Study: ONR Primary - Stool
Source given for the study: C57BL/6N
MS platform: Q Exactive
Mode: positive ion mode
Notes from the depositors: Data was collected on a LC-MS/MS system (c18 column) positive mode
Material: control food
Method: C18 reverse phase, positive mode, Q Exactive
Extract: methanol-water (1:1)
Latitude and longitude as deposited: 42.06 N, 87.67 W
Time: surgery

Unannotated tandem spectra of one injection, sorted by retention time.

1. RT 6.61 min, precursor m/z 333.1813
56.965; 53.1 | 57.070; 50.0 |
67.054; 51.8 | 69.070; 58.5 |
72.105; 36.4 | 79.055; 45.0 |
81.070; 100.0 | 93.070; 62.1 |
105.070; 62.0 | 107.085; 67.6 |
109.101; 45.3 | 117.069; 40.2 |
121.101; 51.0 | 171.117; 41.2 |
269.106; 93.7 | 269.143; 88.5 |
289.180; 63.4

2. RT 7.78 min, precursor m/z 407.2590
50.954; 5.9 | 65.950; 7.3 |
86.019; 7.3 | 93.070; 7.8 |
95.086; 10.7 | 107.085; 8.6 |
149.134; 8.2 | 169.026; 11.7 |
257.713; 8.2 | 405.325; 8.0 |
407.258; 100.0

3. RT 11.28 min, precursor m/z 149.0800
60.010; 3.2 | 103.080; 3.7 |
108.056; 4.7 | 126.066; 4.0 |
127.135; 3.6 | 149.082; 100.0

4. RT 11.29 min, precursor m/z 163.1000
122.071; 25.5 | 135.092; 4.6 |
136.087; 4.3 | 163.098; 100.0
